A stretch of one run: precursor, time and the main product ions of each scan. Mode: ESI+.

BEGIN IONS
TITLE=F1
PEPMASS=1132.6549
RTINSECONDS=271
263.139 15
355.232 23
356.240 7
462.266 21
463.265 7
480.278 16
481.284 5
498.291 12
516.293 9
616.367 6
617.274 6
617.366 100
618.360 35
619.379 8
END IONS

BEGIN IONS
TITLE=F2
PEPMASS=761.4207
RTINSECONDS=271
187.108 12
319.236 9
337.252 16
462.266 100
463.272 28
464.262 10
480.275 61
481.278 26
482.283 8
489.305 9
498.289 38
499.295 13
516.296 21
618.329 9
END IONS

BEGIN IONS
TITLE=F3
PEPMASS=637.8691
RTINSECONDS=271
86.099 17
120.080 11
130.063 11
171.151 11
199.141 12
199.180 50
200.151 10
227.176 100
228.173 26
326.244 88
362.204 11
377.182 11
425.304 13
462.270 34
END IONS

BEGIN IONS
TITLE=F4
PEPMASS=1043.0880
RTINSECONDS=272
462.269 44
463.266 22
480.271 30
481.278 15
498.291 79
499.294 17
516.297 86
517.301 21
533.323 28
538.278 32
1031.592 100
1032.586 45
1033.589 31
1034.595 15
END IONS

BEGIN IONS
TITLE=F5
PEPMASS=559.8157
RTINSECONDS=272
130.050 40
147.076 100
159.091 25
199.178 89
213.160 26
227.174 60
228.180 26
248.123 75
284.137 40
326.243 37
367.179 27
385.183 22
425.307 21
531.247 31
END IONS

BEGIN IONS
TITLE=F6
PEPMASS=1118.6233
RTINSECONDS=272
462.269 55
463.270 23
480.273 50
481.277 27
498.290 58
516.299 23
517.297 10
531.256 100
532.254 47
533.256 10
588.364 21
694.319 13
1031.590 13
1118.630 44
END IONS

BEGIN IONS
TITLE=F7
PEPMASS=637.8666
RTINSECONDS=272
171.146 14
199.178 74
227.114 9
227.174 100
228.181 20
244.130 15
245.134 11
319.237 11
326.244 44
362.208 12
425.313 21
462.262 35
463.261 15
588.380 12
END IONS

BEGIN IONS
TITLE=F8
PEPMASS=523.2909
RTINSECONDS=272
116.071 9
120.080 27
136.073 7
197.134 7
199.178 8
200.137 6
215.141 5
217.131 6
233.168 17
263.137 100
264.135 12
269.153 6
319.141 5
339.256 7
END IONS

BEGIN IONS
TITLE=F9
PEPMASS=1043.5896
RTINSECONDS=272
462.268 76
463.266 15
464.260 22
480.276 61
481.271 27
498.286 72
499.288 21
516.295 100
523.287 20
533.331 20
538.278 28
1031.589 91
1032.594 67
1033.590 43
END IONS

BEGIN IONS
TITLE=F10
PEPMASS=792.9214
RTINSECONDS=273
263.141 12
337.247 17
462.269 100
463.269 34
464.278 12
480.278 73
481.278 29
498.292 54
499.284 36
500.280 10
516.296 32
517.295 10
538.280 26
547.336 9
END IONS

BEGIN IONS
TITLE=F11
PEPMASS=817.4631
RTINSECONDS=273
187.105 19
263.138 10
337.253 15
366.171 9
462.262 100
463.276 29
464.266 18
480.277 60
481.271 17
498.284 32
499.296 9
516.293 18
518.291 13
814.460 9
END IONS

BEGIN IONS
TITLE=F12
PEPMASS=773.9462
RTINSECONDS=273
337.250 11
462.266 100
463.268 30
464.269 9
465.262 2
480.277 68
481.279 21
482.277 5
498.287 63
499.289 17
500.290 5
516.297 33
517.301 9
518.300 2
END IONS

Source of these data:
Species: Mus musculus
MS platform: maXis
Sample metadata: background: antibiotic treated (ampicillin, vancomycin, neomycin, metronidazole); material: jejunum; extract: methanol-water (7:3); method: C18 reverse phase, ESI positive, maXis Impact HD; treatment: gavage of phenylalanocholic, leucocholic and tyrosocholic acid mix; health: healthy
Data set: Antibiotic Mice All Tissue
